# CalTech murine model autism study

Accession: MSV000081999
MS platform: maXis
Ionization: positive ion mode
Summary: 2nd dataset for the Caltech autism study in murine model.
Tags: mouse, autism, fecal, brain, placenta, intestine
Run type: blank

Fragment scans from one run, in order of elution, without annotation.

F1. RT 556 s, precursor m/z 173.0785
#mass,I [%]
112.9644,7
130.0596,15
133.9346,9
154.9697,8
155.9703,13
156.9776,7
173.0794,100

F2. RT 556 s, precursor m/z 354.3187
#mass,I [%]
75.0272,7
77.0054,9
83.0847,3
93.0365,4
99.0643,4
117.0748,10
118.0786,3
121.0698,3
131.0889,3
149.0972,6
313.2929,15
314.2882,3
329.2827,4
331.3015,89
332.3051,13
349.3151,11
350.3256,5
354.3189,100

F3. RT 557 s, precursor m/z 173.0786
#mass,I [%]
148.9451,8
154.9633,8
173.0764,100

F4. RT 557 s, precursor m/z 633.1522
#mass,I [%]
99.1164,12
107.0292,12
149.0460,10
170.0372,9
184.0699,9
223.0580,10
225.0421,12
299.0619,20
301.0732,10
357.0684,24
371.0972,18
374.0824,14
447.1228,12
462.1585,9
551.1464,9
564.7820,9
631.5347,16
633.1519,100

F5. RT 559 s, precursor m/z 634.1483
#mass,I [%]
196.9767,3
225.0569,5
228.9979,4
286.0310,3
287.0032,4
299.0580,7
301.0737,5
302.9348,4
311.0784,4
357.0724,3
358.0748,5
372.1122,5
373.1003,9
374.0946,7
449.1125,4
463.2508,3
632.3955,3
634.1455,100

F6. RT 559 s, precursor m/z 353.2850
#mass,I [%]
75.0270,15
77.0051,9
93.0394,7
95.0161,12
103.0555,4
113.0219,4
117.0735,16
131.0885,13
145.1024,4
147.0844,12
216.9193,4
313.2917,25
314.2930,5
331.3012,100
332.3051,21
349.3069,8
350.3147,6
353.2819,72

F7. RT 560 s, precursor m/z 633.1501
#mass,I [%]
223.0642,3
225.0534,6
226.0430,3
285.0093,5
301.0631,3
355.0709,3
356.0754,6
357.0709,8
358.0645,3
359.0269,4
371.1056,9
372.0992,4
373.1044,10
374.1014,7
375.0846,3
446.1214,2
631.4275,3
633.1499,100

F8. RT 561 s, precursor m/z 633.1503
#mass,I [%]
168.0703,4
223.0636,6
224.0618,7
225.0337,4
226.0429,4
287.0092,4
299.0624,5
301.0597,6
355.0849,5
356.0727,6
357.0702,10
358.0562,4
371.1000,9
372.1085,5
373.1013,10
374.1038,5
447.1168,7
633.1492,100

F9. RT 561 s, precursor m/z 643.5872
#mass,I [%]
118.9981,6
137.0087,12
139.0268,3
153.0051,20
154.9638,4
155.0172,10
171.0134,49
191.0220,4
225.0900,3
389.2837,11
391.3071,24
392.3089,12
476.8352,5
484.7004,3
489.9822,5
641.4048,4
641.4695,10
643.5862,100

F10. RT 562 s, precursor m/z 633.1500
#mass,I [%]
224.0659,5
225.0529,6
285.0197,4
297.0880,4
299.0633,6
355.0650,5
356.0681,5
357.0733,9
361.0204,6
371.1007,10
372.0799,5
373.1055,11
374.1038,5
445.1176,5
447.1241,6
515.6622,4
631.4366,4
633.1512,100

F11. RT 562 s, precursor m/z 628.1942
#mass,I [%]
155.0176,17
171.0135,30
173.0125,18
223.0622,42
224.0598,17
225.0459,20
226.0464,25
283.0321,17
285.0105,29
286.0082,15
297.0848,22
299.0632,73
300.0579,22
355.0677,90
371.1021,100
372.0983,42
373.1020,25
445.1165,19

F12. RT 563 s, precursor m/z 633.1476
#mass,I [%]
80.9461,6
180.8693,5
223.0582,8
225.0445,12
227.0405,6
268.9924,5
285.0404,5
298.0810,8
299.0648,7
355.0813,5
356.0701,7
357.0757,6
371.1112,8
372.1094,12
373.1017,12
446.2999,5
631.2475,6
633.1470,100

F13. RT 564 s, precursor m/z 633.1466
#mass,I [%]
167.0550,17
175.1003,11
223.0664,21
225.0586,12
229.0164,8
288.0025,8
299.0927,10
356.0671,8
357.0651,11
358.0647,13
358.8799,8
371.1163,11
373.0967,17
374.0725,8
375.0694,8
447.1317,17
613.7585,9
633.1465,100

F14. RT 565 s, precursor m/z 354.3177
#mass,I [%]
75.0264,22
77.0038,15
93.0367,12
95.0149,10
97.0461,8
113.0260,5
113.0772,10
117.0716,19
131.0860,13
135.0832,5
199.1652,5
251.2928,5
314.3029,6
331.3029,100
332.3072,24
333.3107,8
349.3153,23
354.3196,95

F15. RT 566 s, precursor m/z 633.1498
#mass,I [%]
91.0585,6
225.0446,7
226.9482,7
227.0411,6
285.0120,5
299.0674,9
300.0684,5
355.0583,8
357.0788,5
358.0694,10
361.0313,8
372.0955,12
373.1059,14
374.0974,8
376.1019,4
447.1223,11
631.4977,5
633.1483,100

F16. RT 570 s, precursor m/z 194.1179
#mass,I [%]
135.0436,24
136.0868,8
138.9105,8
152.9460,5
194.1205,100

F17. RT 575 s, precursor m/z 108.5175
#mass,I [%]
95.5196,16
96.5101,34
98.0134,100
98.5103,35
99.5122,29
100.5079,29
108.5170,64

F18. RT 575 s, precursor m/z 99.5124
#mass,I [%]
87.0043,12
88.0027,9
97.0105,100
97.0866,17
98.0073,24

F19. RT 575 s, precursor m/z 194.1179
#mass,I [%]
89.0584,7
125.0770,4
135.0399,30
167.0004,10
188.9629,7
194.1203,100

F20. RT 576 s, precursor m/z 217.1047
#mass,I [%]
80.9533,7
90.9771,5
121.0988,4
133.9320,5
150.9298,5
153.9357,3
159.0726,9
169.9486,5
194.9873,10
217.1027,100

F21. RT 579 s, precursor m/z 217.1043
#mass,I [%]
80.9489,6
90.9757,4
126.9990,3
133.9285,5
161.1328,4
167.0658,8
174.9552,2
176.9559,7
194.9843,6
206.1260,7
217.1057,100

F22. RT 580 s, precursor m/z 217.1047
#mass,I [%]
80.9485,6
90.9799,11
131.9434,8
132.1015,10
133.9312,10
136.9261,5
151.9364,5
153.9345,4
174.0696,6
176.9546,10
192.9685,4
217.1046,100

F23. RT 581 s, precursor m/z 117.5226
#mass,I [%]
112.9549,100

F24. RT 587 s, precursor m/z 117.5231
#mass,I [%]
94.9413,100

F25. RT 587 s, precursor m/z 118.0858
#mass,I [%]
76.9273,4
118.0862,100

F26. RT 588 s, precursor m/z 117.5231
#mass,I [%]
76.9304,67
94.9432,100

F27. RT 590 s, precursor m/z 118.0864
#mass,I [%]
94.9423,10
118.0859,100

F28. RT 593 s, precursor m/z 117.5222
#mass,I [%]
115.5261,100

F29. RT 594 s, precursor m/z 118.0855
#mass,I [%]
116.9703,12
117.9713,5
118.0843,100

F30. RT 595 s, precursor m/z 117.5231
#mass,I [%]
94.9436,62
96.0244,100
97.9500,47
